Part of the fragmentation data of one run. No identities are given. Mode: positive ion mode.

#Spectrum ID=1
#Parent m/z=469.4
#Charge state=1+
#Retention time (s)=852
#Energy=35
235.2	100
297.2	20
309.2	44
344.3	22
374.3	63
375.3	75
423.0	42
424.1	33
425.1	23
429.0	19
433.0	16
451.1	54
452.1	33
453.1	30
END

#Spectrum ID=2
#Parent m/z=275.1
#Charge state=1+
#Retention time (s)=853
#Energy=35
185.2	21
215.2	20
228.1	17
228.9	48
233.0	65
234.0	39
235.1	29
252.2	17
253.3	20
255.9	44
257.0	100
258.0	52
265.3	20
268.1	15
END

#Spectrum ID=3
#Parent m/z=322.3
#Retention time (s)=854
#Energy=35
158.1	8
176.0	15
193.0	100
233.0	8
249.0	18
254.2	8
275.1	14
276.2	8
280.0	9
281.0	22
301.1	7
303.0	20
304.1	19
305.0	21
END

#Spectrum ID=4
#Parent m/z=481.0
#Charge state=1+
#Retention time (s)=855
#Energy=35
438.0	18
439.0	12
439.9	100
441.0	18
455.5	2
456.6	4
457.6	13
END

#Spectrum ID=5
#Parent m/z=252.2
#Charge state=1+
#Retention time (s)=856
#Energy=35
162.9	3
207.0	100
208.1	11
216.9	3
235.0	2
END

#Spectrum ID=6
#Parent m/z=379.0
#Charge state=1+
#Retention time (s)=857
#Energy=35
309.9	100
310.9	15
311.9	29
END

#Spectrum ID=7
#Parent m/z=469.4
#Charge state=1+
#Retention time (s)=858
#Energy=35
235.3	99
237.2	13
297.1	13
309.1	48
374.1	41
375.0	37
375.7	21
422.9	100
423.9	27
424.9	21
428.9	26
451.0	68
452.0	52
453.0	36
END

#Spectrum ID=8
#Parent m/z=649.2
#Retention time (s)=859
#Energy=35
285.0	40
306.9	41
325.0	52
326.8	26
342.9	24
364.8	34
456.9	44
458.9	100
496.5	16
516.0	13
516.8	46
570.6	15
630.1	28
631.0	47
END

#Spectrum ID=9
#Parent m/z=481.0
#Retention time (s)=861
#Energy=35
438.0	38
439.0	11
440.0	100
441.0	14
455.6	6
456.8	4
457.5	13
END

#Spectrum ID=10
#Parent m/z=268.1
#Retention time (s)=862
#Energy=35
136.1	100
137.1	11
232.9	7
235.0	4
249.3	4
250.1	50
250.9	12
END

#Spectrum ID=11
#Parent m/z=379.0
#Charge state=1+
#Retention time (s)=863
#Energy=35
309.9	100
310.9	14
312.0	31
END

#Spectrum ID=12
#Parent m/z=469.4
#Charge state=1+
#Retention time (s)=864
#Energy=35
235.2	100
245.3	19
309.2	71
344.3	14
358.2	14
374.1	31
422.9	47
425.1	30
427.9	12
428.9	14
429.9	14
451.0	42
452.0	36
453.1	30
END

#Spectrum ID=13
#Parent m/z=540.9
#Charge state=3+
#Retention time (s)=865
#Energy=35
491.3	14
498.0	6
509.7	7
525.5	5
526.3	4
583.0	2
680.0	4
736.5	100
737.5	22
END

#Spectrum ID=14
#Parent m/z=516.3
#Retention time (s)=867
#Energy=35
268.1	100
473.9	2
END

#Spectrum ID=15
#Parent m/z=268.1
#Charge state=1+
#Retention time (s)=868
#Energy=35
136.1	100
137.2	8
END

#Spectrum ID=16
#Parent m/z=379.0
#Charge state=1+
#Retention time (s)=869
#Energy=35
309.9	100
311.0	14
311.9	26
END

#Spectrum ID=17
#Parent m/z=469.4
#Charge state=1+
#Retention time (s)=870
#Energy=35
235.2	100
245.1	47
309.2	80
358.1	54
365.0	24
407.8	23
422.9	87
424.0	20
425.4	27
427.9	60
428.9	38
451.0	73
452.0	61
453.0	29
END

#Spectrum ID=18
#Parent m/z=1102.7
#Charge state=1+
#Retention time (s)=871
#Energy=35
485.2	13
486.3	9
607.3	10
647.2	20
648.2	10
665.3	100
666.3	37
892.3	15
893.4	9
1043.4	38
1044.4	20
1045.5	7
1083.5	22
1084.6	15
END

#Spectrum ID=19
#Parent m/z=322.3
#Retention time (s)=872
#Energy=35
176.2	9
193.1	100
249.0	27
250.2	10
254.2	12
275.0	11
277.1	9
278.0	10
280.0	17
281.1	24
282.1	10
303.1	14
304.1	18
305.2	17
END

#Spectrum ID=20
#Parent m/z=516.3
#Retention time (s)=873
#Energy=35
268.1	100
474.0	3
497.2	3
499.1	2
END

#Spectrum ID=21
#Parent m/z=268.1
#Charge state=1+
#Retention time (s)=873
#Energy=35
136.1	100
137.1	6
250.2	2
END

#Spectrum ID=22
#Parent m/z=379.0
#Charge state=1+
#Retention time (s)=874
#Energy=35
309.9	100
310.9	14
311.9	30
END

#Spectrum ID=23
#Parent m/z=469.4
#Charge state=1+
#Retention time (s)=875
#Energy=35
235.3	55
245.2	24
309.1	26
358.0	19
374.3	61
375.3	14
422.9	100
423.9	32
424.9	31
425.7	26
427.9	23
428.9	18
452.2	28
460.9	15
END

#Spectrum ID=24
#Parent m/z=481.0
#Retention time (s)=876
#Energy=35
438.0	24
439.0	12
440.0	100
441.0	18
455.6	4
456.6	4
457.5	15
458.7	2
END

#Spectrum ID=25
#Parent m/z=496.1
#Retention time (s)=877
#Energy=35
158.1	2
175.9	3
193.1	26
322.2	100
323.3	9
331.0	7
349.0	47
350.1	5
367.1	48
368.1	7
448.9	3
478.1	2
END

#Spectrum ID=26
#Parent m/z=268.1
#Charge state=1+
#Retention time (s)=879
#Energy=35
136.1	100
137.1	9
138.1	2
139.2	2
232.9	7
234.9	3
250.0	26
250.9	8
END

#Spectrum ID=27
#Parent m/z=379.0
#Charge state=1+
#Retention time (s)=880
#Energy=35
309.9	100
310.9	14
311.9	32
END

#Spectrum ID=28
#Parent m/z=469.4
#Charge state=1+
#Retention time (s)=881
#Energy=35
235.2	100
245.2	61
307.0	18
309.1	27
358.2	51
374.2	49
422.9	25
424.0	25
425.0	38
427.9	19
428.8	27
451.1	22
452.0	40
453.0	17
END

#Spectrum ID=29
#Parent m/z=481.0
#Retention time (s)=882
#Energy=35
438.0	32
439.2	25
440.0	100
441.1	15
455.7	3
456.7	5
457.6	16
458.7	2
END

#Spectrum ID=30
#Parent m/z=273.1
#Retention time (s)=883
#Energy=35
111.3	23
123.0	24
140.1	52
185.1	73
206.2	24
226.9	60
227.8	26
231.1	26
232.1	31
251.9	25
255.3	84
264.3	34
265.0	54
271.2	100
END

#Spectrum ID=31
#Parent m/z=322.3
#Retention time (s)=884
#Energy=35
130.1	61
176.2	6
193.0	32
238.5	6
249.2	6
256.8	100
257.7	7
276.0	6
280.0	7
280.9	19
289.6	22
305.0	8
312.5	52
313.3	22
END

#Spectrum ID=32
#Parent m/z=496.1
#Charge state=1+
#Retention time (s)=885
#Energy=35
158.0	2
193.1	24
322.2	100
323.2	10
331.1	7
349.0	40
350.1	5
367.1	54
368.1	5
407.2	2
477.1	3
END

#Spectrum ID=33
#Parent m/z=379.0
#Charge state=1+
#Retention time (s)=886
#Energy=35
310.0	100
311.1	14
312.0	26
END

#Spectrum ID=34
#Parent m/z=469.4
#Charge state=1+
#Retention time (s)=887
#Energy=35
235.2	100
245.2	32
358.3	25
364.9	14
370.1	14
423.0	23
423.9	16
425.0	24
429.1	17
433.0	22
435.0	14
448.9	23
451.0	26
453.1	16
END

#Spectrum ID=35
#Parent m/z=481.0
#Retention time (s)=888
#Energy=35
438.0	23
439.0	12
439.9	100
441.0	16
455.6	4
456.7	4
457.5	14
END

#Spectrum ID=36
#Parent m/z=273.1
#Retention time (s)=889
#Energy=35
112.0	38
140.1	79
185.0	77
226.1	39
227.1	100
228.3	93
231.1	59
232.0	64
246.0	32
253.9	93
255.2	100
263.2	96
264.3	36
271.4	90
END

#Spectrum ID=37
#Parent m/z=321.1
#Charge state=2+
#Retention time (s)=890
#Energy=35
130.0	71
193.1	10
256.6	100
257.3	27
289.7	27
312.5	56
313.2	15
383.1	84
384.1	22
385.1	11
423.1	12
512.1	71
513.1	18
552.1	11
END

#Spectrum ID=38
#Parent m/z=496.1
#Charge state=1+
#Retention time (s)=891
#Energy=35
176.1	3
193.1	26
194.1	3
322.1	100
323.2	13
331.0	7
348.9	47
350.1	6
367.0	48
368.1	8
END

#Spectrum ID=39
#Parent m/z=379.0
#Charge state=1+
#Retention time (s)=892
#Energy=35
309.9	100
311.0	13
311.9	30
END

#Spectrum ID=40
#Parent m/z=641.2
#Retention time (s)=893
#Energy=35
383.1	79
384.2	12
423.2	2
494.3	4
512.1	100
513.1	17
623.1	15
624.2	4
END

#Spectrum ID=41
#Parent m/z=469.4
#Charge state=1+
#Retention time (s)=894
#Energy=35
235.2	100
297.1	22
371.2	16
406.8	18
422.9	30
423.9	23
424.9	20
427.7	23
429.0	26
429.9	16
451.2	42
452.1	34
453.2	30
460.3	14
END

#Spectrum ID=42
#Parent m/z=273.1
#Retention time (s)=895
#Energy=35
140.1	97
158.1	33
185.1	79
227.1	46
228.1	33
231.2	52
232.0	40
233.0	34
250.2	52
254.1	77
255.0	100
256.1	79
264.1	36
271.2	71
END

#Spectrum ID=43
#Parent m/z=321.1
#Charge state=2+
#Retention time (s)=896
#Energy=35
130.1	69
256.7	100
257.8	8
289.6	22
312.6	67
313.3	13
383.1	79
384.1	13
385.2	10
423.3	10
512.1	67
513.0	10
514.1	8
552.3	12
END

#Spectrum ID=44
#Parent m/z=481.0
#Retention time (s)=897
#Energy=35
438.0	24
439.2	17
440.0	100
441.0	19
455.4	4
457.0	5
457.6	11
458.5	2
END

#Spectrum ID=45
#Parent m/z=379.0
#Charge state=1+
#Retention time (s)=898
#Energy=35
309.9	100
310.9	13
312.0	28
END

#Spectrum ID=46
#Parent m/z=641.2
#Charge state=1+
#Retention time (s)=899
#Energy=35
383.1	96
384.1	14
423.2	3
494.2	4
512.1	100
513.1	19
552.2	2
623.2	18
624.2	3
END

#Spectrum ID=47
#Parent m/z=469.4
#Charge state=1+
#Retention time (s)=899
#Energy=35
235.2	100
237.1	20
335.1	38
340.2	22
373.0	21
423.0	28
424.0	38
425.1	27
427.6	20
429.0	27
446.6	16
451.1	51
452.7	48
459.9	22
END

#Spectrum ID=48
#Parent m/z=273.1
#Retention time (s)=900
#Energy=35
140.1	77
173.1	32
185.1	34
201.4	23
226.3	20
227.3	100
228.2	35
229.3	23
231.1	27
238.0	23
252.2	27
254.2	40
255.1	54
271.2	61
END

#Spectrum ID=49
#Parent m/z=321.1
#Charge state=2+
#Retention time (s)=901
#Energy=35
130.1	64
256.8	100
257.6	10
280.6	7
290.0	23
312.5	44
313.3	7
383.1	71
384.1	12
385.2	7
423.2	9
512.1	53
513.1	14
552.3	8
END

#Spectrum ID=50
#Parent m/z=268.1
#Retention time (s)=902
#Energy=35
89.0	8
136.2	15
196.9	5
223.1	3
225.3	3
226.3	3
227.0	2
232.8	28
234.9	13
239.3	2
249.2	9
250.1	100
250.9	47
257.9	3
END

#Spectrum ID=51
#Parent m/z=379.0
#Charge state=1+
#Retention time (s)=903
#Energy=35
309.9	100
310.9	14
311.9	28
END

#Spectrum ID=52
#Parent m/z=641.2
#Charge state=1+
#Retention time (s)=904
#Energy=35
383.1	87
384.2	14
494.2	4
512.1	100
513.1	18
552.3	2
623.2	17
624.1	4
END

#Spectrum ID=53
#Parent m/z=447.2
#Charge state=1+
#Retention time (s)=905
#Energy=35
321.2	100
322.3	6
END

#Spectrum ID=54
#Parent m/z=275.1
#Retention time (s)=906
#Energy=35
185.2	18
199.0	30
226.2	15
229.2	26
230.1	24
231.1	31
233.9	28
254.2	17
256.5	31
257.1	100
258.2	16
264.8	16
266.5	20
267.5	20
END

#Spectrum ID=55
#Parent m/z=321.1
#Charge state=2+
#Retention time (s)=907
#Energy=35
130.1	74
247.7	12
256.7	100
257.7	9
280.5	8
289.7	28
312.4	43
313.1	8
383.1	88
384.1	18
423.0	8
512.1	59
513.1	10
552.2	11
END

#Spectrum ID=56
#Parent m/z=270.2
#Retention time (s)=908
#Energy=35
137.0	32
138.0	5
155.2	2
225.1	3
227.4	5
252.9	100
254.0	4
END

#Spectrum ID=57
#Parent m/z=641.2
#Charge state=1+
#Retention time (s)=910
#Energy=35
383.1	93
384.1	10
423.1	3
494.2	4
512.1	100
513.2	19
552.2	3
623.2	18
624.3	4
END

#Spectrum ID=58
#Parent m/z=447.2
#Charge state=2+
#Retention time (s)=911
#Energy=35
321.2	100
322.2	4
END

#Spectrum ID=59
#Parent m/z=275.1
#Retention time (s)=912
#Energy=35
185.1	23
188.4	13
212.3	15
228.1	16
229.2	31
230.8	21
233.1	20
234.9	16
248.1	19
253.5	23
254.8	11
255.9	14
257.2	100
258.0	21
END

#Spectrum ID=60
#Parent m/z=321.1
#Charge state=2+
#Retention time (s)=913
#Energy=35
130.0	64
247.7	10
256.7	100
257.6	7
280.7	8
289.7	29
312.5	44
313.5	13
383.1	77
384.2	16
423.1	11
512.1	61
513.3	11
552.1	12
END

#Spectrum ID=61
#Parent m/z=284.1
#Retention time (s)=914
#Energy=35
152.1	100
153.1	3
239.1	3
END

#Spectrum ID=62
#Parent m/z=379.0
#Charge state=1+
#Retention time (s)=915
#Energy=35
309.9	100
310.9	15
312.0	30
END

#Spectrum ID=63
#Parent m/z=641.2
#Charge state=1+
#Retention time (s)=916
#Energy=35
383.1	93
384.1	10
423.2	3
494.1	5
512.0	100
513.1	16
623.2	19
624.2	5
END

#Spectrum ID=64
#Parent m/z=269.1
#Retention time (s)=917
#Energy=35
136.1	3
137.1	100
141.0	2
150.1	6
151.1	11
232.8	10
250.1	5
250.9	16
END

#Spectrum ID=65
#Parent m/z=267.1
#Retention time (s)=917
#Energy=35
150.1	59
151.1	5
249.1	100
250.1	12
END

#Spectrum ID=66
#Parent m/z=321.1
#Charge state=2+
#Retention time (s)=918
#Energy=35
130.1	66
247.5	8
256.7	100
257.7	11
289.7	35
312.5	70
313.4	16
383.1	78
384.1	14
385.2	7
423.0	10
512.1	67
513.2	13
552.2	12
END

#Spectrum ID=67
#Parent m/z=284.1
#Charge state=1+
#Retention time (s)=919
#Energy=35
152.1	100
153.1	4
END

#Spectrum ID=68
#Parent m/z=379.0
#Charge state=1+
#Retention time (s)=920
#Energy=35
309.9	100
310.9	14
311.9	32
END

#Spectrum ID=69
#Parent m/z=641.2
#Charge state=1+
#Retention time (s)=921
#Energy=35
383.1	93
384.1	12
423.1	3
494.1	4
512.1	100
513.2	18
552.1	2
623.2	18
624.3	4
END

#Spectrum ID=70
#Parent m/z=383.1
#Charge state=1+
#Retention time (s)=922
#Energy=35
203.2	10
217.1	8
221.2	12
227.1	6
245.1	12
263.1	68
264.1	7
313.9	33
314.9	5
329.2	4
347.2	15
348.2	9
365.2	100
366.3	16
END

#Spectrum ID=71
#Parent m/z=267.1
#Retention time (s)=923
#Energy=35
150.1	53
151.1	5
249.0	100
250.0	13
END

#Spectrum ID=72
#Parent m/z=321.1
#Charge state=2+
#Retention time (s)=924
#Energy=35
130.0	80
256.7	100
280.7	11
289.5	21
290.3	10
303.8	8
312.5	52
313.3	16
383.1	96
384.2	16
385.1	9
423.1	9
512.2	61
552.2	13
END

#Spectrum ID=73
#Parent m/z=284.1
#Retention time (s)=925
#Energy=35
152.1	100
153.1	4
239.1	5
267.1	3
END

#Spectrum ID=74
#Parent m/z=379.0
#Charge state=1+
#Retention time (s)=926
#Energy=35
310.0	100
311.0	14
312.0	30
END

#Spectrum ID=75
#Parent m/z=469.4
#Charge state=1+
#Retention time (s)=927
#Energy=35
157.2	6
175.2	12
203.1	41
204.2	6
221.0	100
222.0	10
235.3	22
423.0	7
423.9	5
425.1	10
428.9	9
451.0	9
452.0	6
452.9	9
END

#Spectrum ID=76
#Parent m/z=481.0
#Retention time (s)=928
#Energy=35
438.0	23
439.2	21
440.0	100
441.0	16
455.5	4
456.6	3
457.5	15
458.6	2
END

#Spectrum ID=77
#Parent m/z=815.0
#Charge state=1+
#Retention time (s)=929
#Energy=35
242.1	12
343.9	17
345.9	22
438.0	100
439.1	17
440.0	83
440.9	12
442.0	21
455.5	11
532.0	20
533.9	18
617.2	9
738.6	10
804.4	11
END

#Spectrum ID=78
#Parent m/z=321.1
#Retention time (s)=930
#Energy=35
130.0	54
193.1	12
238.7	5
256.7	100
257.8	8
275.1	6
277.0	10
279.3	9
280.4	7
281.2	6
289.6	22
303.0	7
312.5	39
313.5	11
END

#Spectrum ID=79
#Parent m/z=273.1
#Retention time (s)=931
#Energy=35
145.1	30
184.2	36
185.2	68
186.0	42
206.6	49
215.2	51
216.7	43
226.9	100
230.9	46
231.9	39
255.1	97
260.5	34
264.9	45
271.4	50
END

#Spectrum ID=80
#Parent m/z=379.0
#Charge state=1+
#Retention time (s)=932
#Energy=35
309.9	100
311.0	13
312.0	31
END

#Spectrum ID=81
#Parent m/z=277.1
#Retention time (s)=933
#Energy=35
87.0	6
114.4	4
115.0	100
140.0	8
148.1	23
158.1	5
184.0	8
234.3	8
235.3	4
236.0	4
237.1	27
258.0	4
259.0	9
260.1	4
END

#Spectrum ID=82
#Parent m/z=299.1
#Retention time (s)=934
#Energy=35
137.0	24
170.1	10
185.1	100
239.3	10
240.2	8
241.9	19
243.1	5
251.9	5
253.1	7
256.9	14
257.9	7
271.2	5
273.3	5
281.0	13
END

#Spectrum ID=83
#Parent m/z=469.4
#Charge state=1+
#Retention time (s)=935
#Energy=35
193.0	12
203.1	37
221.1	100
235.2	96
297.1	22
330.9	24
423.0	14
424.1	15
425.0	18
427.6	20
429.0	25
451.1	22
452.0	21
453.2	12
END

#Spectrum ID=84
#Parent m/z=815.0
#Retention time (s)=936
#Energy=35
242.1	9
344.0	20
346.0	16
438.0	100
439.0	15
440.0	91
440.9	11
442.0	17
455.4	11
457.4	8
531.9	10
534.0	13
617.2	6
738.0	8
END

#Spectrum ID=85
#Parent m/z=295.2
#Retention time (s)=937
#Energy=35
173.1	2
249.0	100
250.0	13
278.1	7
END

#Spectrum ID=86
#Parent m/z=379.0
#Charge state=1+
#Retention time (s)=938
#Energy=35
309.9	100
310.9	13
311.9	28
END

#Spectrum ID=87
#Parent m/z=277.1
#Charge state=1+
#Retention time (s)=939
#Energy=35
87.1	4
115.0	100
140.1	4
158.0	3
237.0	7
END

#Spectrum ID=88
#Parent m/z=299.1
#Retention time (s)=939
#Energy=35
118.9	3
137.1	21
138.0	3
182.0	2
185.0	100
186.1	7
239.3	11
240.3	38
241.3	11
253.4	3
256.9	5
271.2	5
279.9	4
281.0	3
END

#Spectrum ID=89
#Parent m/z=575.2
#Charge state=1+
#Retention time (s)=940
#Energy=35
299.1	100
435.2	25
436.2	4
561.9	2
END

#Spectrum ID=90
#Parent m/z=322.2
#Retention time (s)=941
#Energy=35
115.0	10
130.1	4
193.2	5
249.3	2
256.7	5
276.9	100
277.9	4
289.8	2
301.0	7
302.1	4
303.1	3
304.2	2
312.4	5
END

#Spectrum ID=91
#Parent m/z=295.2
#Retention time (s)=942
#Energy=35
173.1	2
239.1	2
249.0	100
250.0	17
278.1	7
END

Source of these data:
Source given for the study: Lotus japonicus
Instrument: LTQ-FT (Thermo Fisher Scientific)
Run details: ecotype: MG-20; tissue: leaf; organism: Lotus japonicus
Dataset: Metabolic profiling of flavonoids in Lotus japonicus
